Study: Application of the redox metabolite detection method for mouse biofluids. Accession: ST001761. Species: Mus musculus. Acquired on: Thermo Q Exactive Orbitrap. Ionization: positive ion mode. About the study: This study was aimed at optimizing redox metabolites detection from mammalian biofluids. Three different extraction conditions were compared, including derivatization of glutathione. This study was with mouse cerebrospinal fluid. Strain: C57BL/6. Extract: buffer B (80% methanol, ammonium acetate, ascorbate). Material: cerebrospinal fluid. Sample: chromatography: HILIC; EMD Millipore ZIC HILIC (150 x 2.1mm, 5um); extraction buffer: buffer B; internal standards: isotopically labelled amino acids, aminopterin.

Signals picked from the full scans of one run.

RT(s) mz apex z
182 144.175 2.5e4 -
182 189.148 2.4e4 -
183 156.065 3.2e4 -
183 118.086 2.4e4 -
183 188.129 2.4e4 -
185 235.913 5.0e4 -
185 834.752 4.5e4 1
185 169.061 4.3e4 -
185 360.977 4.1e4 -
185 121.966 3.8e4 -
185 768.704 3.6e4 -
185 795.723 3.4e4 -
185 616.477 3.4e4 -
185 115.050 3.2e4 -
185 264.155 3.1e4 -
185 151.012 3.1e4 -
185 279.206 3.0e4 -
185 125.096 2.9e4 -
185 105.954 2.9e4 -
185 242.284 2.6e4 -
186 233.914 5.3e4 -
186 471.104 3.8e4 -
186 473.102 2.7e4 -
186 134.081 2.5e4 -
186 686.199 2.1e4 -
186 183.138 2.0e4 -
188 103.955 5.0e4 -
188 296.097 2.6e4 -
188 880.825 2.6e4 -
188 314.146 2.3e4 -
188 247.226 2.1e4 -
189 201.087 5.0e4 -
189 740.674 3.5e4 -
189 278.269 2.1e4 -
191 79.021 5.0e4 -
191 782.720 2.7e4 -
191 222.061 2.1e4 -
191 181.122 2.0e4 -
191 432.387 1.9e4 -
192 262.092 3.7e4 -
192 275.257 3.3e4 -
192 245.113 3.3e4 -
192 188.092 3.1e4 -
192 198.076 3.1e4 -
192 111.055 2.9e4 -
194 260.998 5.6e4 -
194 264.107 3.6e4 -
194 233.003 2.6e4 -
194 256.175 2.4e4 -
194 157.122 2.4e4 -
194 138.055 1.9e4 -
195 144.065 3.5e4 -
195 251.175 3.2e4 -
195 337.143 2.6e4 -
197 265.191 4.4e4 -
197 174.076 3.2e4 -
197 170.117 3.2e4 -
197 225.196 2.4e4 -
197 285.200 2.1e4 -
199 185.056 4.8e4 -
199 360.128 4.8e4 -
199 103.047 4.4e4 -
199 489.360 4.3e4 -
199 268.175 4.3e4 -
199 451.006 3.7e4 -
199 132.065 3.6e4 -
199 172.060 3.5e4 -
199 273.253 3.3e4 -
199 242.065 3.2e4 -
199 246.097 3.1e4 -
199 223.117 2.9e4 -
199 115.123 2.4e4 -
199 223.063 2.4e4 -
199 300.201 2.3e4 -
199 142.086 2.3e4 -
199 186.196 2.2e4 -
199 600.467 2.2e4 -
199 780.705 2.2e4 -
200 258.980 5.1e4 -
200 216.086 3.5e4 -
200 198.112 2.3e4 -
200 193.122 2.2e4 -
202 214.068 3.1e4 -
202 464.143 2.4e4 -
203 143.081 3.6e4 -
203 277.237 2.3e4 -
203 188.129 2.3e4 -
205 171.185 4.3e4 -
205 169.086 2.2e4 -
206 173.119 4.1e4 -
206 267.050 3.7e4 -
206 422.383 3.7e4 -
206 237.169 3.5e4 -
206 252.159 2.5e4 -
206 115.075 2.5e4 -
206 153.127 2.2e4 -
206 242.222 1.9e4 -
208 214.071 4.9e4 -
208 588.446 4.1e4 -
208 332.005 2.8e4 -
208 180.110 2.4e4 -
208 811.755 2.4e4 -
208 123.080 2.1e4 -
208 574.494 2.1e4 -
208 160.120 2.1e4 -
208 329.159 1.9e4 -
208 138.055 1.8e4 -
209 126.055 4.4e4 -
209 738.658 2.9e4 -
209 118.050 2.7e4 -
209 236.113 2.5e4 -
209 157.122 2.2e4 -
209 685.614 2.2e4 -
211 601.522 3.6e4 -
211 835.755 2.1e4 -
212 118.068 2.8e4 -
212 493.349 2.6e4 -
212 200.201 2.3e4 -
212 710.627 2.2e4 -
212 686.199 2.0e4 -
214 133.049 4.6e4 -
214 810.752 4.3e4 -
214 185.082 3.5e4 -
214 121.076 3.5e4 -
214 740.674 3.5e4 -
214 759.219 3.3e4 -
214 332.998 2.6e4 -
214 213.185 1.9e4 -
215 271.063 4.6e4 -
215 276.019 3.7e4 -
215 797.739 3.2e4 -
215 376.974 3.1e4 -
215 821.739 3.1e4 -
217 255.033 4.5e4 -
217 331.080 4.1e4 -
217 185.100 3.8e4 -
217 198.112 2.0e4 -
217 156.102 2.0e4 -
218 457.134 5.6e4 -
218 281.185 5.1e4 -
218 432.237 4.9e4 -
218 139.086 4.4e4 -
218 190.050 3.7e4 -
218 426.209 3.7e4 -
218 429.102 3.5e4 -
218 846.751 3.5e4 -
218 148.060 3.4e4 -
218 654.565 3.3e4 -
218 863.786 3.0e4 -
218 122.060 2.8e4 -
218 90.091 2.7e4 -
218 242.284 2.7e4 -
218 333.299 2.6e4 -
218 464.143 2.5e4 -
218 186.076 2.5e4 -
218 138.091 2.5e4 -
218 411.178 2.3e4 -
218 286.103 2.2e4 -
218 872.766 2.0e4 -
218 274.091 1.9e4 -
220 151.060 4.0e4 -
220 614.482 3.7e4 -
220 278.268 3.1e4 -
220 795.723 2.9e4 -
220 334.337 2.9e4 -
220 120.068 2.9e4 -
220 261.121 2.7e4 -
220 117.139 2.7e4 -
220 197.154 2.4e4 -
220 448.350 2.4e4 -
220 461.272 2.4e4 -
220 212.164 2.1e4 -
221 364.136 4.8e4 -
221 154.061 4.0e4 -
221 865.801 3.6e4 1
221 837.770 3.5e4 -
221 809.739 3.2e4 -
221 74.099 2.7e4 -
221 183.102 2.6e4 -
221 279.180 2.4e4 -
221 360.977 2.3e4 -
223 185.083 5.2e4 -
223 521.381 2.6e4 -
223 175.112 2.4e4 -
223 103.955 2.0e4 -
224 142.086 2.3e4 -
224 293.195 1.8e4 -
226 901.802 4.0e4 -
226 275.258 3.4e4 -
227 170.117 2.8e4 -
227 277.237 2.8e4 -
227 410.185 2.6e4 -
229 266.024 4.9e4 -
229 825.771 3.6e4 -
229 361.221 2.2e4 -
229 140.107 2.0e4 -
229 629.553 1.8e4 -
230 156.948 3.6e4 -
230 150.055 3.2e4 -
230 404.235 3.2e4 -
